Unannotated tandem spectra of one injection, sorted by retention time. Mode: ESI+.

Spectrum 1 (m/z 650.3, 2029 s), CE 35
[184.2, 20%]
[330.3, 52%]
[346.1, 35%]
[456.6, 90%]
[458.0, 31%]
[503.2, 95%]
[530.4, 75%]
[566.7, 31%]
[584.1, 20%]
[593.4, 45%]
[604.6, 31%]
[623.3, 59%]
[631.7, 100%]
[632.3, 58%]

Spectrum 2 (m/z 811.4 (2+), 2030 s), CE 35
[308.3, 3%]
[665.7, 12%]
[666.5, 25%]
[680.1, 75%]
[680.9, 9%]
[722.6, 19%]
[727.7, 7%]
[728.5, 4%]
[736.6, 100%]
[737.4, 29%]
[787.8, 7%]
[788.4, 14%]
[793.5, 11%]
[994.3, 5%]
[1065.4, 7%]
[1066.3, 8%]
[1164.4, 22%]
[1165.5, 17%]
[1166.5, 3%]
[1221.5, 12%]
[1222.5, 11%]
[1223.5, 3%]

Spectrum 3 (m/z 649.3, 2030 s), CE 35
[287.4, 61%]
[345.1, 45%]
[480.5, 34%]
[500.1, 100%]
[551.3, 26%]
[559.2, 15%]

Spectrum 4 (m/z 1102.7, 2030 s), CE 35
[339.0, 9%]
[391.2, 4%]
[485.3, 25%]
[486.3, 24%]
[487.3, 5%]
[504.3, 7%]
[536.2, 4%]
[607.3, 9%]
[608.2, 12%]
[647.2, 25%]
[648.3, 23%]
[665.2, 89%]
[666.3, 100%]
[746.3, 5%]
[892.4, 9%]
[893.4, 6%]
[971.1, 6%]
[989.5, 7%]
[1043.5, 7%]
[1044.4, 27%]
[1083.5, 9%]
[1084.5, 39%]

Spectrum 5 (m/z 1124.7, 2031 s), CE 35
[864.4, 3%]
[994.4, 3%]
[995.5, 9%]
[1038.5, 6%]
[1065.5, 26%]
[1066.5, 100%]
[1067.6, 7%]
[1096.6, 3%]
[1105.5, 5%]
[1106.6, 25%]

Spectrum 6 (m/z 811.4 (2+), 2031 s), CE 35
[308.2, 4%]
[666.1, 25%]
[666.9, 3%]
[679.8, 32%]
[680.5, 53%]
[722.3, 10%]
[723.0, 13%]
[727.7, 6%]
[736.5, 100%]
[737.4, 21%]
[787.8, 6%]
[788.5, 12%]
[793.1, 6%]
[794.0, 4%]
[994.4, 4%]
[1065.4, 8%]
[1066.4, 6%]
[1164.4, 19%]
[1165.4, 15%]
[1166.4, 5%]
[1221.5, 11%]
[1222.5, 8%]

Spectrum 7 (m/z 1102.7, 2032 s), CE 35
[339.1, 8%]
[485.2, 26%]
[486.2, 20%]
[487.3, 4%]
[504.2, 5%]
[514.3, 4%]
[598.2, 4%]
[599.4, 5%]
[607.2, 11%]
[608.3, 11%]
[632.4, 4%]
[647.2, 25%]
[648.3, 22%]
[665.2, 100%]
[666.2, 83%]
[891.4, 6%]
[892.3, 8%]
[893.3, 7%]
[1043.2, 8%]
[1044.3, 20%]
[1083.7, 16%]
[1084.7, 29%]

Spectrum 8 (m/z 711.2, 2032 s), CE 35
[260.1, 4%]
[344.2, 14%]
[353.1, 7%]
[359.1, 100%]

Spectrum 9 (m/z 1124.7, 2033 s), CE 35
[864.6, 4%]
[994.5, 4%]
[995.5, 8%]
[1038.5, 6%]
[1065.5, 42%]
[1066.6, 100%]
[1067.6, 8%]
[1096.6, 4%]
[1105.6, 9%]
[1106.6, 26%]

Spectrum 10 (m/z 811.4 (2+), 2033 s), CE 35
[666.1, 35%]
[666.9, 7%]
[671.4, 6%]
[679.7, 50%]
[680.4, 72%]
[722.6, 25%]
[723.4, 6%]
[728.1, 8%]
[736.2, 68%]
[736.9, 100%]
[788.1, 21%]
[788.9, 6%]
[793.1, 13%]
[794.0, 6%]
[994.4, 6%]
[1065.3, 11%]
[1066.3, 9%]
[1164.4, 23%]
[1165.4, 20%]
[1166.5, 7%]
[1221.5, 14%]
[1222.4, 15%]

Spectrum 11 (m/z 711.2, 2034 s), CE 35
[260.1, 4%]
[344.1, 12%]
[353.0, 8%]
[359.1, 100%]

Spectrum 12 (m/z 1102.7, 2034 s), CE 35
[339.2, 7%]
[340.2, 4%]
[357.0, 5%]
[391.2, 5%]
[485.2, 26%]
[486.3, 18%]
[504.3, 5%]
[537.3, 5%]
[607.2, 7%]
[608.3, 13%]
[619.2, 4%]
[647.2, 33%]
[648.3, 29%]
[665.2, 100%]
[666.2, 84%]
[892.4, 12%]
[971.5, 5%]
[989.6, 5%]
[1043.4, 8%]
[1044.4, 28%]
[1083.3, 8%]
[1084.6, 43%]

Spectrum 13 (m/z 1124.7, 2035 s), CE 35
[864.5, 3%]
[994.5, 5%]
[995.6, 9%]
[1037.6, 3%]
[1038.6, 5%]
[1065.5, 53%]
[1066.5, 100%]
[1067.6, 6%]
[1096.5, 3%]
[1105.6, 13%]
[1106.5, 27%]

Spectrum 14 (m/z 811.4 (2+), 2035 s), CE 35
[665.8, 11%]
[666.5, 13%]
[680.0, 69%]
[681.0, 11%]
[722.6, 20%]
[723.4, 3%]
[727.6, 7%]
[736.6, 100%]
[737.5, 17%]
[787.8, 6%]
[788.5, 12%]
[793.2, 7%]
[994.4, 5%]
[995.4, 4%]
[1065.4, 9%]
[1066.4, 6%]
[1164.5, 21%]
[1165.5, 15%]
[1166.5, 7%]
[1221.5, 11%]
[1222.5, 8%]

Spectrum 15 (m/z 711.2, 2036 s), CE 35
[260.1, 4%]
[344.1, 11%]
[353.0, 7%]
[359.1, 100%]

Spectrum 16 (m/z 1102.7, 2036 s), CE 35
[339.2, 9%]
[340.1, 4%]
[391.3, 5%]
[485.3, 15%]
[486.2, 19%]
[487.3, 4%]
[607.4, 9%]
[608.4, 12%]
[633.2, 4%]
[647.3, 27%]
[648.3, 30%]
[665.2, 75%]
[666.2, 100%]
[746.2, 4%]
[835.3, 5%]
[892.5, 10%]
[893.4, 10%]
[971.4, 5%]
[1043.6, 4%]
[1044.3, 27%]
[1083.7, 6%]
[1084.6, 39%]

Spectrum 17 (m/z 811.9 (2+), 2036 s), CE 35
[666.2, 21%]
[666.9, 18%]
[680.2, 73%]
[681.0, 40%]
[723.0, 30%]
[727.8, 5%]
[728.5, 7%]
[736.7, 100%]
[737.4, 62%]
[788.6, 25%]
[793.6, 9%]
[794.5, 5%]
[995.4, 4%]
[1065.4, 7%]
[1066.4, 10%]
[1067.4, 5%]
[1164.4, 12%]
[1165.4, 26%]
[1166.5, 13%]
[1221.6, 5%]
[1222.5, 13%]
[1223.6, 9%]

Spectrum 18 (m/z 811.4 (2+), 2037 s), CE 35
[666.1, 26%]
[667.0, 4%]
[680.0, 68%]
[681.0, 12%]
[722.6, 20%]
[723.5, 3%]
[727.6, 5%]
[728.5, 3%]
[736.6, 100%]
[737.5, 15%]
[787.8, 11%]
[788.5, 11%]
[793.2, 8%]
[794.0, 4%]
[994.4, 4%]
[1065.4, 10%]
[1066.4, 6%]
[1164.4, 22%]
[1165.5, 14%]
[1166.6, 4%]
[1221.5, 10%]
[1222.6, 9%]

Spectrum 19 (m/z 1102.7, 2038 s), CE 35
[339.2, 6%]
[485.3, 18%]
[486.2, 19%]
[504.3, 5%]
[505.3, 5%]
[607.3, 10%]
[608.3, 9%]
[633.3, 5%]
[647.3, 20%]
[648.3, 30%]
[665.2, 85%]
[666.2, 100%]
[746.3, 4%]
[875.2, 6%]
[891.5, 6%]
[893.3, 9%]
[971.4, 6%]
[989.5, 5%]
[1043.7, 7%]
[1044.4, 26%]
[1083.9, 6%]
[1084.5, 36%]

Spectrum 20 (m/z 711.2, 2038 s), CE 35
[260.1, 4%]
[344.2, 12%]
[353.1, 6%]
[359.0, 100%]

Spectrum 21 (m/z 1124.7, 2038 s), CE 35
[864.4, 3%]
[994.5, 3%]
[995.5, 8%]
[1038.6, 6%]
[1065.5, 31%]
[1066.5, 100%]
[1067.6, 8%]
[1096.6, 3%]
[1105.6, 8%]
[1106.7, 27%]

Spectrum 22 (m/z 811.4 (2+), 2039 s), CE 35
[666.2, 29%]
[667.0, 10%]
[680.1, 79%]
[680.9, 15%]
[722.7, 24%]
[723.4, 5%]
[728.0, 8%]
[736.2, 26%]
[736.9, 100%]
[738.0, 6%]
[788.2, 12%]
[788.9, 10%]
[793.1, 8%]
[793.9, 6%]
[994.4, 6%]
[1065.4, 8%]
[1066.4, 10%]
[1164.4, 16%]
[1165.4, 25%]
[1166.4, 5%]
[1221.5, 8%]
[1222.5, 15%]

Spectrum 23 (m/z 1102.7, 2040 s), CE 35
[339.1, 5%]
[391.2, 6%]
[485.3, 16%]
[486.3, 22%]
[487.2, 5%]
[504.2, 5%]
[536.4, 6%]
[537.3, 4%]
[607.3, 5%]
[608.4, 5%]
[647.2, 21%]
[648.3, 21%]
[665.2, 82%]
[666.2, 100%]
[835.2, 4%]
[892.5, 5%]
[893.4, 8%]
[971.5, 5%]
[1043.7, 7%]
[1044.4, 29%]
[1083.4, 9%]
[1084.5, 39%]

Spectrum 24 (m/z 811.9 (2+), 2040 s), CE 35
[666.2, 20%]
[667.0, 6%]
[680.2, 63%]
[680.8, 26%]
[681.5, 8%]
[723.0, 23%]
[727.8, 5%]
[728.6, 5%]
[736.8, 100%]
[737.5, 41%]
[788.5, 19%]
[793.6, 13%]
[995.3, 6%]
[1065.4, 5%]
[1066.4, 10%]
[1067.4, 5%]
[1164.5, 13%]
[1165.5, 23%]
[1166.4, 13%]
[1221.5, 5%]
[1222.5, 12%]
[1223.5, 6%]

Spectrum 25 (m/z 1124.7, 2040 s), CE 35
[864.5, 4%]
[994.5, 5%]
[995.6, 8%]
[1038.6, 7%]
[1065.6, 48%]
[1066.5, 100%]
[1067.6, 5%]
[1105.6, 10%]
[1106.5, 25%]

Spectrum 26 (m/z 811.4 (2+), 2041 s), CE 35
[666.2, 34%]
[667.0, 9%]
[680.2, 94%]
[681.1, 22%]
[722.6, 26%]
[723.6, 6%]
[727.6, 5%]
[736.4, 58%]
[737.0, 100%]
[738.0, 7%]
[788.5, 22%]
[793.5, 13%]
[794.4, 6%]
[995.4, 5%]
[1065.3, 7%]
[1066.4, 12%]
[1164.5, 21%]
[1165.4, 21%]
[1166.4, 9%]
[1221.5, 11%]
[1222.5, 14%]
[1223.7, 6%]

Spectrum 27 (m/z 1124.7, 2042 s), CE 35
[864.6, 4%]
[994.5, 5%]
[995.6, 9%]
[1038.6, 7%]
[1065.5, 55%]
[1066.5, 100%]
[1067.6, 5%]
[1096.6, 3%]
[1105.6, 11%]
[1106.6, 29%]

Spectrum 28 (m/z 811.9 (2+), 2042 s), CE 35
[666.2, 24%]
[667.0, 12%]
[680.2, 69%]
[681.0, 47%]
[722.8, 16%]
[723.5, 13%]
[728.1, 9%]
[736.7, 100%]
[737.4, 67%]
[788.3, 14%]
[789.0, 15%]
[793.6, 11%]
[794.5, 5%]
[1065.4, 6%]
[1066.4, 10%]
[1067.5, 5%]
[1164.6, 13%]
[1165.5, 22%]
[1166.5, 15%]
[1221.5, 6%]
[1222.5, 15%]
[1223.5, 8%]

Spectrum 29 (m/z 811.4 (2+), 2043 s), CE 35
[665.8, 13%]
[666.5, 16%]
[680.0, 62%]
[680.9, 11%]
[722.7, 17%]
[727.7, 5%]
[736.5, 100%]
[737.4, 20%]
[788.1, 14%]
[793.1, 8%]
[794.0, 3%]
[994.4, 5%]
[1065.4, 9%]
[1066.4, 5%]
[1164.5, 17%]
[1165.5, 12%]
[1166.4, 5%]
[1221.5, 11%]
[1222.5, 9%]

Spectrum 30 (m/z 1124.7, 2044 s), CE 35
[863.4, 4%]
[994.5, 8%]
[995.6, 8%]
[1037.6, 5%]
[1038.6, 6%]
[1065.6, 84%]
[1066.6, 100%]
[1067.6, 6%]
[1095.6, 3%]
[1096.6, 4%]
[1105.5, 21%]
[1106.6, 25%]

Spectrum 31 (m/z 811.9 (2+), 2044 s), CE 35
[308.3, 5%]
[666.1, 26%]
[667.0, 14%]
[680.1, 74%]
[680.9, 53%]
[723.0, 30%]
[728.3, 10%]
[736.7, 100%]
[737.4, 81%]
[788.6, 31%]
[793.7, 12%]
[794.5, 5%]
[995.3, 6%]
[1065.4, 5%]
[1066.4, 13%]
[1067.5, 7%]
[1164.4, 13%]
[1165.4, 27%]
[1166.5, 18%]
[1221.4, 6%]
[1222.5, 17%]
[1223.5, 8%]

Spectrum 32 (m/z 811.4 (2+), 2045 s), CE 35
[666.1, 29%]
[679.8, 32%]
[680.4, 29%]
[681.1, 13%]
[722.7, 15%]
[728.0, 6%]
[736.6, 100%]
[737.4, 17%]
[787.9, 8%]
[788.6, 8%]
[793.1, 6%]
[793.9, 5%]
[994.3, 3%]
[995.2, 4%]
[1065.4, 8%]
[1066.5, 6%]
[1164.5, 18%]
[1165.5, 16%]
[1166.5, 4%]
[1221.5, 8%]
[1222.5, 9%]

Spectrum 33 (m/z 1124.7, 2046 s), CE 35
[995.6, 8%]
[1038.5, 7%]
[1065.5, 22%]
[1066.5, 100%]
[1067.7, 8%]
[1105.7, 7%]
[1106.6, 24%]
[1107.6, 3%]

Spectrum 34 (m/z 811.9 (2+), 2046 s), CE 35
[665.8, 6%]
[666.6, 30%]
[680.2, 68%]
[681.0, 40%]
[723.0, 28%]
[727.7, 4%]
[728.7, 7%]
[736.7, 100%]
[737.4, 58%]
[788.6, 25%]
[793.8, 8%]
[995.5, 5%]
[996.4, 5%]
[1065.3, 6%]
[1066.4, 11%]
[1067.4, 5%]
[1164.6, 17%]
[1165.5, 22%]
[1166.5, 13%]
[1221.5, 5%]
[1222.4, 16%]
[1223.4, 8%]

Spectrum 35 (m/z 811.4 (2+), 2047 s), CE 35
[308.2, 5%]
[666.1, 24%]
[679.8, 36%]
[680.4, 49%]
[722.3, 8%]
[723.0, 12%]
[727.6, 7%]
[736.6, 100%]
[737.5, 15%]
[788.2, 19%]
[788.9, 4%]
[793.0, 6%]
[793.9, 5%]
[994.3, 5%]
[1065.4, 9%]
[1066.4, 8%]
[1164.4, 19%]
[1165.5, 16%]
[1166.5, 4%]
[1221.5, 9%]
[1222.5, 7%]
[1223.5, 3%]

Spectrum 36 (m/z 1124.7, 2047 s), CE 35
[864.4, 4%]
[995.5, 7%]
[1038.6, 6%]
[1065.5, 29%]
[1066.6, 100%]
[1067.6, 9%]
[1096.6, 4%]
[1105.5, 7%]
[1106.6, 29%]

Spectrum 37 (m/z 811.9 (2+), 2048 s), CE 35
[666.2, 22%]
[666.9, 18%]
[680.1, 68%]
[680.9, 54%]
[722.7, 14%]
[723.5, 16%]
[728.3, 8%]
[736.8, 100%]
[737.4, 87%]
[788.2, 9%]
[789.0, 16%]
[793.7, 10%]
[794.4, 6%]
[995.3, 5%]
[1065.4, 6%]
[1066.4, 10%]
[1067.4, 7%]
[1164.5, 12%]
[1165.4, 22%]
[1166.4, 18%]
[1222.6, 15%]
[1223.6, 11%]

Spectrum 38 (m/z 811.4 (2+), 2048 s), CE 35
[665.7, 5%]
[666.5, 20%]
[679.7, 26%]
[680.4, 60%]
[681.4, 4%]
[722.8, 21%]
[727.7, 7%]
[736.6, 100%]
[737.4, 28%]
[788.2, 19%]
[789.0, 7%]
[793.0, 7%]
[793.9, 9%]
[995.4, 4%]
[1065.4, 8%]
[1066.5, 9%]
[1164.5, 15%]
[1165.5, 21%]
[1166.6, 7%]
[1221.4, 9%]
[1222.4, 11%]
[1223.5, 4%]

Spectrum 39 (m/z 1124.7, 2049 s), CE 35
[864.4, 3%]
[994.6, 4%]
[995.5, 8%]
[1038.6, 5%]
[1065.6, 30%]
[1066.6, 100%]
[1067.6, 6%]
[1105.6, 7%]
[1106.6, 26%]

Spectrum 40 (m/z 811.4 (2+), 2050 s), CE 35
[666.1, 25%]
[680.1, 75%]
[680.9, 25%]
[722.7, 24%]
[723.4, 8%]
[727.6, 6%]
[728.4, 5%]
[736.6, 100%]
[737.5, 35%]
[787.9, 8%]
[788.7, 17%]
[792.9, 4%]
[793.7, 7%]
[994.4, 5%]
[1065.5, 8%]
[1066.5, 11%]
[1164.4, 18%]
[1165.5, 21%]
[1166.5, 6%]
[1221.6, 7%]
[1222.5, 11%]
[1223.4, 5%]

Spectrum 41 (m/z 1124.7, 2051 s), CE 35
[863.4, 4%]
[864.5, 4%]
[994.5, 6%]
[995.5, 8%]
[1037.5, 4%]
[1038.6, 6%]
[1065.6, 60%]
[1066.5, 100%]
[1067.5, 8%]
[1096.6, 4%]
[1105.6, 13%]
[1106.6, 28%]

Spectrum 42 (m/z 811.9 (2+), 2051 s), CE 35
[666.2, 21%]
[666.9, 17%]
[679.7, 15%]
[680.6, 99%]
[681.6, 9%]
[723.2, 22%]
[728.1, 12%]
[736.7, 100%]
[737.5, 83%]
[788.5, 28%]
[793.7, 20%]
[794.6, 6%]
[995.5, 7%]
[1065.4, 6%]
[1066.5, 14%]
[1067.5, 6%]
[1164.5, 17%]
[1165.5, 32%]
[1166.5, 20%]
[1221.5, 7%]
[1222.5, 16%]
[1223.6, 12%]

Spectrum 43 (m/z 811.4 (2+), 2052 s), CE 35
[665.8, 13%]
[666.5, 15%]
[680.0, 66%]
[681.0, 13%]
[722.3, 8%]
[723.1, 11%]
[727.7, 6%]
[736.6, 100%]
[737.5, 18%]
[787.7, 7%]
[788.5, 11%]
[793.0, 8%]
[794.0, 5%]
[994.5, 5%]
[1065.4, 8%]
[1066.4, 6%]
[1164.5, 19%]
[1165.5, 15%]
[1166.5, 4%]
[1221.4, 10%]
[1222.5, 6%]
[1223.6, 3%]

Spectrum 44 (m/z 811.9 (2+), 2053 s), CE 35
[308.1, 6%]
[666.3, 30%]
[667.0, 12%]
[671.7, 5%]
[680.2, 83%]
[681.0, 54%]
[723.0, 34%]
[736.7, 100%]
[737.4, 86%]
[780.2, 5%]
[788.3, 14%]
[789.0, 15%]
[793.6, 16%]
[995.4, 6%]
[1065.6, 8%]
[1066.4, 11%]
[1067.5, 7%]
[1164.5, 15%]
[1165.5, 29%]
[1166.5, 16%]
[1222.4, 13%]
[1223.5, 10%]

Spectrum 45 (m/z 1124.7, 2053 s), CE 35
[864.5, 3%]
[949.5, 3%]
[995.6, 9%]
[1038.6, 6%]
[1065.7, 24%]
[1066.6, 100%]
[1067.6, 8%]
[1096.6, 3%]
[1105.8, 5%]
[1106.6, 28%]

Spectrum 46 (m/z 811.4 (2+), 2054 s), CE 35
[666.1, 32%]
[667.0, 7%]
[680.1, 83%]
[680.8, 15%]
[681.4, 4%]
[722.6, 19%]
[723.4, 6%]
[728.0, 10%]
[736.3, 39%]
[737.0, 100%]
[788.1, 17%]
[789.0, 6%]
[793.0, 6%]
[793.8, 8%]
[994.5, 5%]
[1065.4, 10%]
[1066.4, 10%]
[1164.5, 16%]
[1165.5, 19%]
[1166.5, 7%]
[1221.5, 9%]
[1222.5, 13%]

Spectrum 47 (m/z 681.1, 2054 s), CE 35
[260.1, 3%]
[314.1, 16%]
[329.1, 100%]
[353.0, 3%]

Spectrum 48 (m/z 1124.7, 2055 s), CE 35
[864.5, 4%]
[994.8, 3%]
[995.6, 7%]
[1038.6, 6%]
[1065.6, 22%]
[1066.6, 100%]
[1067.5, 7%]
[1096.7, 3%]
[1105.7, 5%]
[1106.6, 25%]

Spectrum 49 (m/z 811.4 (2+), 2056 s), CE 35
[666.1, 21%]
[666.9, 6%]
[671.0, 3%]
[679.7, 39%]
[680.5, 45%]
[722.3, 7%]
[723.1, 14%]
[728.0, 8%]
[736.5, 100%]
[737.4, 20%]
[787.7, 9%]
[788.5, 11%]
[793.1, 8%]
[794.0, 4%]
[994.3, 4%]
[1065.4, 7%]
[1066.4, 6%]
[1164.4, 20%]
[1165.5, 15%]
[1166.6, 3%]
[1221.4, 11%]
[1222.5, 9%]

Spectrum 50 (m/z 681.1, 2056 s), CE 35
[260.1, 4%]
[314.1, 16%]
[329.0, 100%]
[353.1, 3%]

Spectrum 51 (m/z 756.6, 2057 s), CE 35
[243.2, 21%]
[336.5, 27%]
[348.2, 14%]
[478.3, 44%]
[496.3, 57%]
[500.2, 100%]
[502.0, 16%]
[545.8, 11%]
[573.7, 9%]
[680.2, 19%]
[682.7, 21%]
[697.4, 24%]
[710.3, 12%]
[738.3, 16%]

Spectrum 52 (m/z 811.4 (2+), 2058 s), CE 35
[666.0, 20%]
[680.0, 66%]
[681.0, 11%]
[722.3, 6%]
[723.1, 11%]
[727.7, 7%]
[736.5, 100%]
[737.4, 22%]
[787.8, 8%]
[788.4, 7%]
[793.0, 5%]
[794.1, 3%]
[994.4, 5%]
[1065.4, 10%]
[1066.4, 5%]
[1164.5, 21%]
[1165.4, 13%]
[1166.3, 4%]
[1221.5, 11%]
[1222.6, 7%]

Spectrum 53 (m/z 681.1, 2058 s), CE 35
[260.1, 3%]
[314.1, 16%]
[329.1, 100%]
[353.1, 4%]

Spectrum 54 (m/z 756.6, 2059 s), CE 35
[313.0, 24%]
[314.2, 7%]
[328.8, 38%]
[336.9, 14%]
[404.1, 6%]
[478.3, 100%]
[496.5, 26%]
[500.4, 75%]
[518.2, 33%]
[534.5, 11%]
[615.3, 18%]
[624.6, 11%]
[670.6, 9%]
[673.1, 33%]
[733.5, 24%]
[738.3, 25%]
[739.5, 18%]

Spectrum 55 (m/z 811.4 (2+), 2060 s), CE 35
[666.1, 31%]
[667.1, 7%]
[679.7, 51%]
[680.3, 51%]
[680.9, 17%]
[722.4, 13%]
[723.0, 21%]
[727.9, 5%]
[736.2, 68%]
[737.0, 100%]
[738.0, 6%]
[787.9, 10%]
[788.5, 16%]
[793.5, 11%]
[994.4, 6%]
[1065.3, 12%]
[1066.4, 11%]
[1164.4, 32%]
[1165.4, 22%]
[1166.6, 7%]
[1221.5, 14%]
[1222.5, 13%]

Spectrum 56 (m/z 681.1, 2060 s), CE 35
[260.1, 3%]
[314.1, 18%]
[329.1, 100%]
[353.1, 3%]

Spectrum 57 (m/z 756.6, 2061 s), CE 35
[296.4, 13%]
[378.6, 15%]
[422.4, 16%]
[441.2, 10%]
[488.9, 22%]
[496.2, 46%]
[500.2, 100%]
[573.5, 31%]
[606.5, 14%]
[640.4, 7%]
[699.8, 19%]
[702.4, 22%]
[738.1, 17%]

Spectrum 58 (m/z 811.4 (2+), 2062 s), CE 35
[666.1, 22%]
[667.0, 7%]
[680.1, 68%]
[681.1, 12%]
[722.3, 9%]
[723.1, 12%]
[727.7, 4%]
[728.3, 3%]
[736.6, 100%]
[737.4, 16%]
[788.2, 14%]
[793.1, 5%]
[794.0, 5%]
[994.3, 4%]
[1065.3, 7%]
[1066.3, 7%]
[1164.4, 19%]
[1165.4, 18%]
[1166.5, 5%]
[1221.5, 8%]
[1222.5, 10%]
[1223.4, 3%]

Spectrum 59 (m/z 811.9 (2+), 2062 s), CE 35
[666.2, 18%]
[667.0, 18%]
[680.4, 100%]
[681.4, 11%]
[722.8, 14%]
[723.5, 17%]
[728.0, 10%]
[736.7, 88%]
[737.5, 86%]
[788.2, 6%]
[788.9, 21%]
[793.7, 9%]
[794.5, 7%]
[1065.5, 6%]
[1066.4, 9%]
[1067.3, 8%]
[1164.4, 10%]
[1165.5, 23%]
[1166.5, 16%]
[1221.5, 5%]
[1222.5, 13%]
[1223.5, 11%]

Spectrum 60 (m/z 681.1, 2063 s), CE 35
[260.1, 4%]
[314.1, 17%]
[329.0, 100%]
[353.0, 4%]

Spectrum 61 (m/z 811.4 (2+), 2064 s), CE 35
[665.8, 14%]
[666.4, 22%]
[679.8, 40%]
[680.5, 48%]
[722.6, 20%]
[723.5, 4%]
[728.4, 6%]
[736.6, 100%]
[737.4, 22%]
[788.0, 17%]
[788.8, 4%]
[793.6, 7%]
[994.5, 6%]
[995.5, 4%]
[1065.4, 9%]
[1066.5, 5%]
[1164.5, 22%]
[1165.5, 18%]
[1166.4, 6%]
[1221.6, 14%]
[1222.5, 10%]
[1223.5, 4%]

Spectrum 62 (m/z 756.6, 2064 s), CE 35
[478.4, 100%]
[483.2, 12%]
[496.1, 77%]
[500.3, 78%]
[518.4, 36%]
[573.5, 10%]
[615.2, 11%]
[625.8, 10%]
[720.7, 13%]
[724.0, 16%]
[737.8, 16%]

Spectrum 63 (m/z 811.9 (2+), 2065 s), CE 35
[666.2, 26%]
[666.9, 9%]
[680.2, 77%]
[681.0, 26%]
[723.0, 23%]
[727.8, 6%]
[728.6, 6%]
[736.7, 100%]
[737.4, 54%]
[788.3, 18%]
[789.0, 9%]
[794.0, 11%]
[995.4, 7%]
[1065.4, 6%]
[1066.4, 11%]
[1067.4, 4%]
[1164.4, 11%]
[1165.4, 27%]
[1166.5, 9%]
[1221.5, 5%]
[1222.5, 17%]
[1223.5, 6%]

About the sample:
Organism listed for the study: Spinacia oleracea
Acquired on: LTQ-FT (Thermo Fisher Scientific)
This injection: treatment: normal film; tissue: leaf; organism: Spinacia oleracea; cultivar: Wasesaradaakari
